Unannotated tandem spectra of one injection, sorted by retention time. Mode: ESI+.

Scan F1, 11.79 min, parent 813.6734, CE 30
86.0966:4 184.0732:100 185.0765:34 186.0775:16

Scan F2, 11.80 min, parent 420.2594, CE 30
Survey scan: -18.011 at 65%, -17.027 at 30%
53.1609:83 54.3268:100 57.7327:99 101.7393:91 104.7955:98 135.7465:94

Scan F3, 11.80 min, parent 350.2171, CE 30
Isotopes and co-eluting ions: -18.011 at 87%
62.0604:87 82.9940:79 84.9965:85 91.9994:87 92.0419:79 93.9376:85 97.0641:86 107.0854:80 132.9483:84 163.0612:86 175.8317:90 183.1747:92 222.8615:90 223.1963:83 235.0657:92 294.2808:97 322.0804:100 330.0253:92

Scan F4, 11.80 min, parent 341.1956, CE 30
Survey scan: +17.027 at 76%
94.1924:100 134.3499:96 220.2782:98

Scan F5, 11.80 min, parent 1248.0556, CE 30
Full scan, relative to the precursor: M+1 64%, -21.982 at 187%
381.4714:30 420.9023:26 506.3670:30 635.5244:100

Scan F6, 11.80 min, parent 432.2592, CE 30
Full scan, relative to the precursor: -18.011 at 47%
53.0856:92 53.8543:95 103.6939:98 144.0628:96 337.4609:100 428.9768:98

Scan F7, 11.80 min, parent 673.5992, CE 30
182.0892:79 298.3031:83 480.9070:100 501.3740:90 501.8737:91

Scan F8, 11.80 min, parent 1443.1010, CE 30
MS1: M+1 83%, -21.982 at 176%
184.0734:100 647.4967:24 652.9502:12 764.5828:12 774.6153:14 830.5594:24 1040.1027:12

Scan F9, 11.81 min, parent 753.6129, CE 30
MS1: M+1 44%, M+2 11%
184.0733:100

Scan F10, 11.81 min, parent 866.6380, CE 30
184.0731:100 808.5945:8

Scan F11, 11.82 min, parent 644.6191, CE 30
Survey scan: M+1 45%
67.9339:81 89.0602:89 110.0622:84 124.9835:98 164.1745:97 416.4577:92 610.2889:100

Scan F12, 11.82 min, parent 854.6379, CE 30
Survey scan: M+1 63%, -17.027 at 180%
184.0735:100 364.1596:9 406.8148:9 481.4488:8 711.7646:10

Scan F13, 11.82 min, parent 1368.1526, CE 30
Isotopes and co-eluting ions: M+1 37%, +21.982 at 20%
184.0735:100 344.9823:53 1025.1187:48 1293.4635:50

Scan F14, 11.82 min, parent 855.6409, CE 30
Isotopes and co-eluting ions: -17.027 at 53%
104.8570:14 146.9821:42 184.0730:100 203.9998:11 651.5239:13 673.5143:85 792.1387:13

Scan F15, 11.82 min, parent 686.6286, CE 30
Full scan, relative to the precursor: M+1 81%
74.0964:100 97.5683:40 127.0605:40 311.2204:43

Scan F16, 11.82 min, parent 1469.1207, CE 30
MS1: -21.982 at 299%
184.0731:100 268.2942:11 312.9090:10 753.6179:13 786.5977:10

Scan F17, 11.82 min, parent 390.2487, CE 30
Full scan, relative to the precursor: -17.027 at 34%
149.0231:100 202.4285:15 341.9870:17

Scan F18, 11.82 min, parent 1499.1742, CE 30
184.0731:100 746.5703:5 753.6138:6

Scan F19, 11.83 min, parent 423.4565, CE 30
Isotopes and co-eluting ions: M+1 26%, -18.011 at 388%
50.7838:93 82.3807:94 102.1242:92 123.7503:98 156.1012:94 282.1559:97 421.5530:100

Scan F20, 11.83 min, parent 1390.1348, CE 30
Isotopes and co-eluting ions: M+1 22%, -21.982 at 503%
281.8654:86 617.0455:83 884.5552:100 929.6083:84 1067.6506:89

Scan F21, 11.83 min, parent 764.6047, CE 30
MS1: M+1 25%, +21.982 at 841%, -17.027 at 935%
86.0965:9 146.9814:24 184.0732:100 511.3889:7 570.5487:6 592.5272:7 594.0320:4 623.5002:5 631.8208:4 716.5292:4

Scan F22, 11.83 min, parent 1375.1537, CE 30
197.1087:86 344.8248:80 767.3444:100 1237.8818:79

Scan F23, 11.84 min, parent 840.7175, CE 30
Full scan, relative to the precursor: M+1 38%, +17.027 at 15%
90.3577:23 121.4956:25 123.2117:29 171.7583:27 184.0743:100 386.8393:27 756.6541:26

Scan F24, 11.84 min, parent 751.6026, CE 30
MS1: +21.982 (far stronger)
184.0732:100

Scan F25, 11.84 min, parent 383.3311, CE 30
68.1084:23 90.8346:17 95.9598:17 383.3300:100

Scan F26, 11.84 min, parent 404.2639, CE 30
50.5095:85 96.9524:92 108.4964:89 135.3561:100 136.6846:95

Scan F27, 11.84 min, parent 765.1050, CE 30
86.0962:11 108.9559:5 146.9819:19 184.0732:100 511.3893:12 570.5529:8 592.5300:20 593.5394:6 716.5272:8

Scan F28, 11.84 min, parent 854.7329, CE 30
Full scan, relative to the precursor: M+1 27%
105.9523:10 119.0663:11 166.8148:10 184.0729:100 207.1091:10 610.1237:14

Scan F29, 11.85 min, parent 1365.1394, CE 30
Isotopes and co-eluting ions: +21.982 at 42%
184.0739:100 228.8817:33 292.9817:27 501.4684:28

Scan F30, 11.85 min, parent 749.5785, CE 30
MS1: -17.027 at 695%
79.0187:7 184.0730:100 185.0763:28 186.0791:19 549.4544:8

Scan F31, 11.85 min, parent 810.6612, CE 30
184.0734:100 185.0765:7

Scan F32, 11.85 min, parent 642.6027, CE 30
68.8829:79 84.0712:72 96.9837:73 150.1111:74 155.9082:74 205.9172:72 207.0234:73 258.1271:72 288.2710:84 389.1544:77 404.9559:84 458.1248:77 475.9828:86 476.0692:78 515.3187:100 524.1541:75 535.4935:73 567.2890:88

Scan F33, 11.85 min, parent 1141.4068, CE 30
137.0345:8 146.9821:19 184.0728:100 426.9696:9 511.3860:13 592.5262:14 716.5129:13 775.5977:17

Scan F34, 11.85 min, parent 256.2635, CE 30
56.9431:19 111.0437:21 147.1897:22 256.2636:100

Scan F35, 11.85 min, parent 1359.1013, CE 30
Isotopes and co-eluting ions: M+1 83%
157.9149:79 173.4550:84 291.0211:100

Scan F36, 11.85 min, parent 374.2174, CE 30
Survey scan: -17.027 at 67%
65.2051:96 77.2147:94 85.3666:98 113.5773:100 223.3453:96 246.5818:91

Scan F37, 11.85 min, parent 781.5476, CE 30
184.0734:100 464.3087:33 483.2065:26 496.1155:27 511.3888:60 758.4323:26

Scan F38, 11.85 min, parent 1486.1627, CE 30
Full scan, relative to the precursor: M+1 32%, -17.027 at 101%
184.0733:100 1031.5002:6

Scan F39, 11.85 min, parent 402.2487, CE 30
54.7808:74 62.7285:84 88.1119:100 117.7554:81 125.9667:80 136.6712:86

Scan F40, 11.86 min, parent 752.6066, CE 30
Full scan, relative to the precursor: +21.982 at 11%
184.0732:100

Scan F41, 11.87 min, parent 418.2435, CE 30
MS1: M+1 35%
50.4855:80 64.0341:100 144.0116:87 144.7711:94

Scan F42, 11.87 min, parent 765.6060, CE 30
86.0963:7 146.9818:28 161.0515:6 165.0011:5 184.0733:100 185.0767:15 265.2517:7 324.3324:7 330.0039:6 339.2892:12 376.2590:7 511.3877:12 545.9519:7 550.1109:7 570.5445:11 625.5206:12

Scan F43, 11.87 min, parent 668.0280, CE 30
160.8037:75 225.1711:100 287.8819:90 582.1926:93

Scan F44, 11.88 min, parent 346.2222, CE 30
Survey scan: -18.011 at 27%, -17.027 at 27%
50.9043:82 55.1662:100 64.2656:94 68.3933:90 70.1793:83 188.2654:92 301.3014:89

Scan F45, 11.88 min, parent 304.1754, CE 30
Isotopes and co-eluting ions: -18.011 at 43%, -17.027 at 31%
61.8082:100 65.2502:94 113.0045:92 129.0287:100 177.3326:91

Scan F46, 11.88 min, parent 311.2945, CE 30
329.3012:80 402.1458:90 410.3620:81 535.1539:81 583.5404:90 901.1185:88 1049.2324:82 1260.7721:90 1370.3447:98 1488.3076:87 2161.6321:85 2587.7312:93 2842.5625:89 3151.2449:85 3377.6196:92 3438.2812:85 3925.8157:86 4167.7695:100

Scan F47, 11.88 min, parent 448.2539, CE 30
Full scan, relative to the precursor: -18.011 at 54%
88.1121:100 115.8924:66 133.9461:82 438.0251:78

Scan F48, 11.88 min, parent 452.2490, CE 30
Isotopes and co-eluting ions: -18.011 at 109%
89.0601:83 103.7842:90 188.5749:100

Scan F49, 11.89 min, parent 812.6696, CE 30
184.0731:100 185.0765:23 186.0777:8

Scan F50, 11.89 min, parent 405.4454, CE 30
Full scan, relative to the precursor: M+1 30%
57.0698:98 85.1000:84 97.1011:100 193.2006:75 259.7269:67

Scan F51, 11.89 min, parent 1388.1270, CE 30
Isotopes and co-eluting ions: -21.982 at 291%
146.9822:100 176.9679:99 188.1837:82 322.2762:81 775.5902:90 1194.7257:88

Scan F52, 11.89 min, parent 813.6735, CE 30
86.0963:5 184.0730:100 185.0764:30 186.0775:23

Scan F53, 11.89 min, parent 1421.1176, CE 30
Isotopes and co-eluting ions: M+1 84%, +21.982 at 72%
153.0203:100 168.4271:87 193.4972:96

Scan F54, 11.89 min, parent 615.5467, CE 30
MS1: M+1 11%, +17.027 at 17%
71.8976:81 77.0333:84 96.3910:77 150.2805:66 164.6270:80 183.7640:100 183.9408:73

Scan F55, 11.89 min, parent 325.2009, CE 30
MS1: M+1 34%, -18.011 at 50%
56.1290:100 89.0247:93

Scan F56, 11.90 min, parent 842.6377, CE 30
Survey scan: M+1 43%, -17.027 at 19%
107.4997:6 131.4068:6 184.0734:100 464.0071:6 784.5865:7

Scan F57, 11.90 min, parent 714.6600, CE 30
102.1288:66 107.4834:76 116.9901:72 180.3920:100 449.7827:92

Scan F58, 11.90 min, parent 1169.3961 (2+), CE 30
184.0734:100 217.1333:12 511.3924:14 625.0137:11 775.5973:21 833.5729:12 1169.3918:15 1887.6066:12

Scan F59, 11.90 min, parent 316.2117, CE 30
53.0783:93 66.0232:89 88.1125:100 89.0813:90

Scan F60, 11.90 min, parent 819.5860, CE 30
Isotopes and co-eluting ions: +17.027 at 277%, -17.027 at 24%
146.9823:21 184.0736:100 225.2325:17 282.0264:15 603.5347:67

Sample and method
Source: Caenorhabditis elegans
Mass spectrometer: Thermo Orbitrap ID-X Tribrid
Study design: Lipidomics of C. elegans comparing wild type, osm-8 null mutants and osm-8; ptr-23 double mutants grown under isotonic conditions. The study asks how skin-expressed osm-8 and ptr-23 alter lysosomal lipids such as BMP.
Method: positive mode lipidomics, C18
Time: day 1 adult
Medium: NGM plates with OP50, 51 mM NaCl
Material: whole worms (day 1 adults)
Genotype: wild type
Dataset: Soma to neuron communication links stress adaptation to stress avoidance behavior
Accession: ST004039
